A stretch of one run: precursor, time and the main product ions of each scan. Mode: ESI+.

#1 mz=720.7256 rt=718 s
[
158.9659:41
226.9525:100
334.2330:36
362.9247:29
430.9208:38
443.3607:26
447.9055:63
498.8899:48
515.8777:31
650.4676:26
685.4216:31
717.5444:51
718.5078:33
718.8232:89
]

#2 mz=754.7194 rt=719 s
[
158.9597:17
226.9509:76
427.2618:19
467.3991:17
470.2877:59
472.2861:18
479.3210:19
709.3834:30
710.3807:75
711.3817:100
712.3984:43
713.3775:34
718.5269:21
751.4893:38
]

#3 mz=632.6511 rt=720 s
[
158.9633:18
226.9508:68
294.9335:11
362.9250:100
363.9353:12
364.9331:10
430.9112:93
431.9211:17
498.8958:28
563.4269:13
564.5295:10
566.8784:9
629.4546:15
630.4713:13
]

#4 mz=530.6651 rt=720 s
[
149.0955:18
226.9529:100
227.9482:27
266.2826:28
312.3317:18
350.8769:18
463.0126:19
489.3613:17
496.8149:18
510.4786:23
527.3265:20
527.5538:26
528.3127:20
528.5485:43
]

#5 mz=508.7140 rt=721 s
[
158.9636:60
226.9538:47
256.2678:44
256.2951:58
283.3357:54
284.2985:69
304.8923:53
439.1506:48
477.4615:41
504.3138:49
505.4176:56
505.8282:62
506.4240:67
506.5559:100
]

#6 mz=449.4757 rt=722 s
[
90.9440:60
136.1064:60
158.9637:100
178.0811:65
178.9877:64
181.0166:81
188.1010:71
243.2812:75
249.1099:70
252.7915:60
278.1722:67
379.1174:89
406.4144:64
447.2663:68
]

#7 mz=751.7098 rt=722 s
[
158.9636:26
226.9512:69
362.9234:20
494.5562:20
693.3356:18
709.3802:100
710.3834:41
711.3781:71
712.3826:54
720.5212:18
727.5027:19
747.8492:19
748.4683:22
749.5063:34
]

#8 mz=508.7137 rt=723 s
[
169.1521:30
221.1324:31
226.9477:63
256.2595:36
256.2950:49
284.2902:49
317.1977:30
371.1623:84
413.2375:29
439.1451:59
445.7668:29
476.9395:33
505.2625:29
506.5609:100
]

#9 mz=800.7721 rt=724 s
[
158.9613:32
226.9507:100
265.9833:25
349.1377:27
362.2071:25
362.9262:26
430.9073:24
498.9003:36
516.3317:41
522.5982:46
528.9749:24
545.3485:52
566.8717:31
798.7218:24
]

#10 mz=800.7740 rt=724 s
[
226.9520:76
227.9574:24
362.9280:40
430.9111:100
498.8974:62
516.3268:39
530.3377:20
543.3547:20
665.4921:21
758.4756:19
770.8596:28
797.5388:19
798.5266:54
798.7288:19
]

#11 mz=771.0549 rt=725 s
[
158.9628:27
175.1462:7
226.9498:100
294.9360:11
362.9258:25
430.9118:33
498.9007:32
516.3281:8
566.8805:25
634.8724:14
703.8858:10
768.5470:7
768.5705:13
769.5532:10
]

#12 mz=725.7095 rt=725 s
[
149.0493:23
226.9503:37
228.9649:20
301.1805:23
438.2755:25
474.4254:26
482.3831:22
522.5747:23
685.4393:100
686.4449:22
721.5400:30
722.5956:21
723.5062:34
724.0137:22
]

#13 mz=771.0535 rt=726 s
[
158.9638:48
226.9515:98
362.9254:74
364.9286:18
430.9118:70
431.9193:21
498.9030:100
522.5994:24
566.8927:90
634.8784:38
702.8704:27
767.5458:31
768.5099:31
769.5180:26
]

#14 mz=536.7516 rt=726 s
[
120.0350:23
236.2307:35
262.2495:23
264.2697:100
265.2776:26
265.9594:33
430.9096:22
453.7861:26
492.5510:29
520.5075:40
521.5121:31
528.9952:22
534.5519:23
535.2382:23
]

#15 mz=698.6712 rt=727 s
[
226.9502:100
362.9230:18
430.9118:48
490.3529:12
490.8729:12
498.8979:17
566.8835:39
634.8728:14
638.4714:11
678.2789:13
690.3806:13
695.5029:26
696.5056:22
696.6141:13
]

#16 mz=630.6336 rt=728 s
[
122.0201:19
125.0676:18
158.9647:34
226.9489:100
227.9523:19
341.2604:18
354.2353:18
362.2674:30
362.9247:85
363.2642:31
430.9158:46
498.9001:45
558.1990:21
627.4728:34
]

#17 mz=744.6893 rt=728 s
[
132.9816:23
164.1080:21
187.0003:22
226.9500:100
373.9610:26
447.5126:27
461.2542:26
466.5266:31
494.5572:26
510.3299:22
709.3776:37
740.6623:27
741.6102:49
742.4988:43
]

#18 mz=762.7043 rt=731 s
[
226.9488:72
301.2171:34
479.2711:47
480.2648:43
494.5635:43
522.5971:100
523.6008:41
626.8420:36
674.5677:49
683.4331:39
690.5659:40
727.5024:89
728.0010:73
760.6332:65
]

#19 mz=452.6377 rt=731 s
[
128.1460:88
144.9783:84
178.9906:100
190.9830:79
226.2483:64
228.2700:73
243.2939:68
258.2906:73
259.0207:75
261.0132:66
283.3199:79
383.2138:66
436.4843:71
451.1189:73
]

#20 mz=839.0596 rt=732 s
[
158.9630:19
226.9507:100
294.9395:42
362.9258:32
430.9128:55
498.9008:16
566.8867:84
566.9519:16
634.8730:28
702.8620:59
736.8557:14
770.8535:32
835.5358:14
836.5126:15
]

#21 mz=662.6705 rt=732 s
[
176.1246:56
214.1528:53
226.9473:75
352.8476:59
362.9222:64
363.9292:57
405.2326:54
430.9150:67
476.3026:100
498.9041:67
577.3483:63
644.4594:66
659.4749:72
660.5529:77
]

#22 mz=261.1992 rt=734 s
[
178.9946:84
189.9834:72
230.0139:76
259.1199:70
259.1648:74
259.2824:100
]

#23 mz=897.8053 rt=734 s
[
161.1065:37
169.0799:41
226.9489:86
233.1629:33
301.1825:35
446.3307:34
466.5259:35
661.2564:58
662.2631:78
665.4715:34
837.5598:100
889.5927:36
895.5547:45
895.8588:37
]

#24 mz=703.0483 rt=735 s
[
158.9626:48
192.1782:9
226.9501:100
294.9373:16
362.9225:37
430.9131:97
498.8957:30
531.9500:9
566.8925:24
698.9903:10
699.5012:16
700.5626:15
701.3854:13
701.5361:13
]

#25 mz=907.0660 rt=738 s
[
158.9662:12
226.9520:100
226.9896:8
227.9541:16
362.9263:29
400.2421:8
430.9149:39
466.5308:10
566.8863:10
572.4022:8
634.8746:18
635.4437:8
702.8665:13
770.8558:20
]

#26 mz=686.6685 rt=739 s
[
226.9557:52
268.9645:31
361.2351:38
430.9102:33
457.8761:25
522.5961:35
552.5208:27
555.3962:27
619.5132:30
650.5115:100
651.5187:63
683.4355:57
684.4976:46
684.8245:27
]

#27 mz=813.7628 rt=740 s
[
158.9633:31
226.9490:100
268.9548:31
362.9389:36
365.2701:38
373.1727:32
523.6032:51
532.3079:32
576.3682:36
753.5211:34
753.5900:39
754.5203:40
755.5389:32
811.4586:32
]

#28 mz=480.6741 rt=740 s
[
216.0583:61
241.2622:63
242.2863:64
340.1807:73
433.3574:69
438.4546:69
439.2841:63
441.2978:100
441.3466:76
463.7448:64
477.2271:74
478.2840:66
478.4885:81
478.5322:86
]

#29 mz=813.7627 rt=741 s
[
146.1101:26
155.0925:26
226.9501:100
235.0994:30
264.1601:27
410.8555:27
470.9240:27
535.4437:35
639.8588:25
723.4949:28
754.5349:29
778.6036:24
782.5283:27
810.6506:36
]

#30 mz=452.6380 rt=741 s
[
162.9708:40
173.0512:39
180.9847:40
181.0837:36
188.9810:45
228.2340:100
239.8489:43
254.2832:55
371.1638:88
393.2147:53
436.4960:55
449.3163:42
450.2404:41
450.2854:46
]

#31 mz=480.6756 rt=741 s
[
210.1592:78
223.2060:80
268.2962:73
284.2888:84
312.3234:76
399.1950:84
408.4150:76
441.2925:75
443.3514:78
445.1044:85
460.4601:73
477.5143:78
478.2712:82
478.4322:100
]

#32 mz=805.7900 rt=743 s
[
146.1163:100
158.9681:21
226.9519:31
279.0814:12
350.1213:10
362.9273:19
430.9171:21
476.2456:13
477.2367:13
498.9058:11
522.5887:13
801.5671:43
802.5719:29
803.5621:29
]

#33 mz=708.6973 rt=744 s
[
226.9517:21
401.9312:15
439.2043:20
466.5399:15
495.2675:100
496.2637:27
551.3311:18
552.3286:18
607.3951:49
663.4546:58
664.4672:32
665.4606:14
705.4810:14
705.5209:18
]

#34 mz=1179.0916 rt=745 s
[
226.9515:33
227.9848:11
335.2377:11
362.9233:11
430.9103:53
498.9046:17
521.3254:10
522.5977:100
523.6040:12
554.2956:12
567.4045:11
702.8983:12
906.8230:10
974.7998:12
]

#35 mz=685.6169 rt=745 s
[
683.4348:100
]

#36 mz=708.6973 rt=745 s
[
363.1724:6
383.1367:7
439.2000:31
494.5743:6
495.2635:100
496.2687:29
497.2720:6
551.3265:58
552.3337:24
607.3931:14
663.4534:61
664.4564:36
705.5338:9
706.1277:6
]

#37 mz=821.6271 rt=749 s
[
156.1404:8
159.0855:9
161.1049:27
226.9529:19
362.9267:19
395.2464:10
430.9118:8
494.7827:10
503.3746:8
685.4370:100
686.4420:54
687.4459:17
786.0690:9
819.5891:12
]

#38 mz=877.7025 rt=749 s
[
215.0912:12
217.1035:100
218.1072:15
226.9499:67
242.9317:11
362.9226:16
370.9518:11
387.3119:10
561.2986:10
589.2410:12
622.2588:10
639.2778:18
685.4333:10
859.4656:11
]

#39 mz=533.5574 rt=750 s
[
158.9666:21
222.1465:9
226.9491:100
227.9542:11
279.1918:9
326.9544:10
362.9247:30
364.9326:17
430.9107:29
498.8936:13
530.5200:15
531.3170:17
531.4308:13
532.0314:11
]

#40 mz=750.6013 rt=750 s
[
158.9643:15
159.0652:9
226.9511:22
430.9218:17
685.4368:76
686.4390:42
695.3670:11
709.3822:100
709.4822:9
710.3811:36
711.3758:57
712.3862:35
747.5642:9
747.8523:21
]

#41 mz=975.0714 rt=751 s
[
159.0067:18
227.0090:100
295.0138:21
363.0245:24
431.0251:35
466.6634:21
499.0359:28
567.0363:25
635.0356:27
703.0475:53
771.0541:45
839.0614:44
907.0607:17
975.0644:19
]

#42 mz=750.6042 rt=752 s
[
227.0106:9
663.6307:7
685.6127:40
686.6167:26
693.5251:13
696.5278:6
709.5663:100
710.5673:43
711.5670:41
712.5661:20
713.5723:9
747.7988:7
748.0344:18
749.0618:7
]

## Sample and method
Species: Cyanobacteria
Mass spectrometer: maXis
Preparation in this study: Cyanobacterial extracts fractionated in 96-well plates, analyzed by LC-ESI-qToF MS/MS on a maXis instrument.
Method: LC-ESI-qToF MS/MS, maXis
Project: Cyanobacteria
